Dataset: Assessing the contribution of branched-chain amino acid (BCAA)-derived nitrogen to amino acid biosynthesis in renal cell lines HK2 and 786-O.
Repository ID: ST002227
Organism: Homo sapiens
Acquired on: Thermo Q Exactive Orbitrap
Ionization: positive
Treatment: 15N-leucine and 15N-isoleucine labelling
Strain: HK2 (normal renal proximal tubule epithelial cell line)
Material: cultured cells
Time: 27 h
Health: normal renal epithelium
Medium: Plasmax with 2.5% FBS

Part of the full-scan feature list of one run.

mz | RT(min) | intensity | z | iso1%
98.984 | 0.27 | 6.2e5 | - | -
103.955 | 0.44 | 2.9e5 | - | -
98.984 | 0.63 | 5.9e5 | - | -
98.984 | 0.85 | 5.8e5 | - | -
237.910 | 0.89 | 2.1e5 | - | -
98.984 | 1.04 | 5.6e5 | - | -
98.984 | 1.19 | 5.6e5 | - | -
193.094 | 1.32 | 2.6e5 | - | -
275.103 | 1.32 | 1.8e5 | - | -
315.157 | 1.32 | 9.8e4 | - | -
216.066 | 1.34 | 7.1e5 | 1 | 9
250.050 | 1.34 | 5.8e5 | - | -
212.084 | 1.34 | 1.5e5 | - | -
339.288 | 1.37 | 1.1e6 | 1 | 26
475.295 | 1.37 | 4.6e5 | - | -
385.272 | 1.37 | 4.1e5 | - | -
625.517 | 1.37 | 2.6e5 | - | -
577.517 | 1.37 | 2.2e5 | - | -
311.257 | 1.37 | 1.4e5 | - | -
603.533 | 1.39 | 3.5e5 | 1 | 44
627.532 | 1.39 | 3.0e5 | - | -
734.491 | 1.39 | 2.8e5 | - | -
575.501 | 1.39 | 2.5e5 | - | -
680.478 | 1.41 | 1.2e6 | 1 | 47
663.451 | 1.41 | 6.7e5 | - | -
684.201 | 1.41 | 4.7e5 | 1 | 56
429.371 | 1.41 | 3.2e5 | - | -
552.194 | 1.41 | 2.8e5 | - | -
744.509 | 1.41 | 2.5e5 | 2 | 118
704.209 | 1.41 | 2.3e5 | - | -
722.996 | 1.41 | 2.0e5 | - | -
419.314 | 1.41 | 1.8e5 | - | -
610.182 | 1.43 | 1.2e6 | 1 | 56
81.392 | 1.43 | 1.1e6 | - | -
422.325 | 1.43 | 1.0e6 | 1 | 30
742.534 | 1.43 | 9.6e5 | 1 | 49
391.256 | 1.43 | 8.8e5 | - | -
628.191 | 1.43 | 8.5e5 | 1 | 55
722.510 | 1.43 | 7.5e5 | 1 | 51
740.518 | 1.43 | 6.9e5 | 1 | 38
690.504 | 1.43 | 6.5e5 | 1 | 37
728.555 | 1.43 | 6.1e5 | - | -
449.336 | 1.43 | 5.8e5 | - | -
702.210 | 1.43 | 5.7e5 | 3 | 134
618.398 | 1.43 | 5.5e5 | - | -
436.341 | 1.43 | 5.1e5 | - | -
664.454 | 1.43 | 4.7e5 | - | -
689.452 | 1.43 | 4.2e5 | - | -
706.451 | 1.43 | 4.2e5 | - | -
730.568 | 1.43 | 4.2e5 | - | -
616.390 | 1.43 | 4.1e5 | - | -
704.440 | 1.43 | 4.0e5 | - | -
700.525 | 1.43 | 3.8e5 | - | -
705.445 | 1.43 | 3.6e5 | - | -
429.237 | 1.43 | 3.4e5 | - | -
381.168 | 1.43 | 3.3e5 | - | -
445.118 | 1.43 | 3.3e5 | - | -
714.499 | 1.43 | 3.2e5 | - | -
450.340 | 1.43 | 3.1e5 | - | -
703.211 | 1.43 | 3.0e5 | - | -
738.501 | 1.43 | 2.8e5 | - | -
436.325 | 1.43 | 2.6e5 | - | -
672.448 | 1.43 | 2.6e5 | - | -
736.511 | 1.43 | 2.5e5 | - | -
700.483 | 1.43 | 2.4e5 | - | -
538.517 | 1.43 | 2.0e5 | - | -
653.425 | 1.45 | 1.1e6 | 2 | 87
741.475 | 1.45 | 1.0e6 | 2 | 70
480.155 | 1.45 | 9.9e5 | 1 | 46
371.100 | 1.45 | 8.2e5 | - | -
121.028 | 1.45 | 7.4e5 | - | -
364.268 | 1.45 | 7.3e5 | - | -
463.129 | 1.45 | 6.7e5 | - | -
113.132 | 1.45 | 6.4e5 | - | -
299.257 | 1.45 | 6.2e5 | - | -
700.570 | 1.45 | 6.2e5 | - | -
482.403 | 1.45 | 5.9e5 | - | -
742.489 | 1.45 | 5.9e5 | - | -
261.148 | 1.45 | 5.8e5 | - | -
654.438 | 1.45 | 4.8e5 | 1 | 34
711.468 | 1.45 | 4.8e5 | 2 | 85
454.291 | 1.45 | 4.5e5 | - | -
667.443 | 1.45 | 4.4e5 | 2 | 74
660.414 | 1.45 | 3.6e5 | 2 | 65
468.315 | 1.45 | 3.6e5 | - | -
297.241 | 1.45 | 3.4e5 | - | -
406.136 | 1.45 | 3.4e5 | - | -
682.426 | 1.45 | 3.3e5 | - | -
124.999 | 1.45 | 3.3e5 | - | -
617.395 | 1.45 | 3.1e5 | - | -
97.820 | 1.45 | 3.1e5 | - | -
683.433 | 1.45 | 3.0e5 | - | -
584.398 | 1.45 | 2.9e5 | - | -
510.398 | 1.45 | 2.9e5 | - | -
512.341 | 1.45 | 2.9e5 | - | -
739.502 | 1.45 | 2.2e5 | - | -
556.439 | 1.45 | 2.1e5 | - | -
403.231 | 1.45 | 2.0e5 | - | -
742.570 | 1.47 | 1.1e6 | 1 | 38
716.555 | 1.47 | 1.1e6 | 1 | 54
167.033 | 1.47 | 9.3e5 | - | -
482.367 | 1.47 | 9.1e5 | - | -
609.399 | 1.47 | 9.0e5 | 2 | 49
408.294 | 1.47 | 8.6e5 | - | -
184.073 | 1.47 | 8.3e5 | - | -
223.063 | 1.47 | 7.8e5 | - | -
375.158 | 1.47 | 7.5e5 | - | -
297.081 | 1.47 | 7.5e5 | - | -
698.463 | 1.47 | 6.7e5 | 1 | 33
587.385 | 1.47 | 6.1e5 | 2 | 58
81.505 | 1.47 | 5.9e5 | - | -
452.320 | 1.47 | 5.9e5 | - | -
394.351 | 1.47 | 5.8e5 | - | -
357.147 | 1.47 | 5.7e5 | - | -
728.518 | 1.47 | 5.7e5 | 1 | 42
81.504 | 1.47 | 5.3e5 | - | -
422.345 | 1.47 | 5.2e5 | - | -
690.456 | 1.47 | 5.1e5 | - | -
378.283 | 1.47 | 4.9e5 | - | -
565.373 | 1.47 | 4.7e5 | 2 | 46
526.429 | 1.47 | 4.6e5 | - | -
570.419 | 1.47 | 4.6e5 | - | -
466.372 | 1.47 | 4.5e5 | - | -
540.372 | 1.47 | 4.5e5 | - | -
526.394 | 1.47 | 4.5e5 | - | -
422.309 | 1.47 | 4.5e5 | - | -
490.387 | 1.47 | 3.8e5 | - | -
625.393 | 1.47 | 3.7e5 | - | -
570.455 | 1.47 | 3.7e5 | - | -
466.336 | 1.47 | 3.6e5 | - | -
690.539 | 1.47 | 3.5e5 | - | -
726.499 | 1.47 | 3.2e5 | - | -
328.211 | 1.47 | 3.2e5 | - | -
733.482 | 1.47 | 3.2e5 | - | -
425.376 | 1.47 | 3.1e5 | - | -
610.414 | 1.47 | 3.1e5 | - | -
253.121 | 1.47 | 2.9e5 | - | -
559.030 | 1.47 | 2.8e5 | - | -
614.481 | 1.47 | 2.8e5 | - | -
543.360 | 1.47 | 2.7e5 | - | -
601.402 | 1.47 | 2.7e5 | - | -
271.226 | 1.47 | 2.5e5 | - | -
713.446 | 1.47 | 2.4e5 | - | -
669.418 | 1.47 | 2.3e5 | - | -
336.310 | 1.47 | 2.3e5 | - | -
406.351 | 1.47 | 2.2e5 | - | -
183.137 | 1.47 | 2.2e5 | - | -
81.169 | 1.47 | 2.2e5 | - | -
686.430 | 1.47 | 1.8e5 | - | -
438.377 | 1.49 | 8.0e5 | - | -
378.320 | 1.49 | 7.3e5 | - | -
253.085 | 1.49 | 6.1e5 | - | -
689.555 | 1.49 | 5.3e5 | - | -
333.262 | 1.49 | 5.1e5 | - | -
237.127 | 1.49 | 4.7e5 | - | -
692.519 | 1.49 | 4.6e5 | - | -
350.325 | 1.49 | 4.2e5 | - | -
692.554 | 1.49 | 4.1e5 | - | -
289.236 | 1.49 | 4.0e5 | - | -
246.151 | 1.49 | 3.8e5 | - | -
378.205 | 1.49 | 3.7e5 | - | -
255.231 | 1.49 | 3.4e5 | - | -
512.415 | 1.49 | 3.2e5 | - | -
594.374 | 1.49 | 3.1e5 | - | -
702.500 | 1.49 | 2.8e5 | - | -
381.145 | 1.49 | 2.7e5 | - | -
347.163 | 1.49 | 2.7e5 | - | -
336.200 | 1.49 | 2.7e5 | - | -
614.445 | 1.49 | 2.5e5 | - | -
345.147 | 1.49 | 2.5e5 | - | -
205.085 | 1.49 | 2.4e5 | - | -
109.101 | 1.49 | 2.2e5 | - | -
397.139 | 1.49 | 2.1e5 | - | -
322.258 | 1.49 | 2.1e5 | - | -
676.452 | 1.52 | 1.2e6 | 1 | 41
255.158 | 1.52 | 1.1e6 | - | -
341.152 | 1.52 | 1.1e6 | 1 | 27
430.278 | 1.52 | 9.4e5 | 1 | 31
326.304 | 1.52 | 6.2e5 | - | -
294.205 | 1.52 | 4.3e5 | - | -
678.468 | 1.52 | 4.1e5 | - | -
431.351 | 1.52 | 4.1e5 | - | -
424.361 | 1.52 | 3.9e5 | - | -
556.301 | 1.52 | 3.6e5 | - | -
468.388 | 1.52 | 3.4e5 | - | -
380.190 | 1.52 | 3.4e5 | - | -
598.352 | 1.52 | 3.1e5 | - | -
225.090 | 1.52 | 3.0e5 | - | -
382.278 | 1.52 | 2.7e5 | - | -
528.270 | 1.52 | 2.7e5 | - | -
306.263 | 1.52 | 2.0e5 | - | -
395.241 | 1.54 | 9.6e5 | - | -
530.283 | 1.54 | 9.0e5 | 1 | 37
323.184 | 1.54 | 8.7e5 | - | -
272.185 | 1.54 | 8.4e5 | - | -
259.168 | 1.54 | 7.8e5 | - | -
413.251 | 1.54 | 7.2e5 | - | -
313.157 | 1.54 | 7.1e5 | 1 | 29
554.286 | 1.54 | 6.8e5 | - | -
105.033 | 1.54 | 6.6e5 | - | -
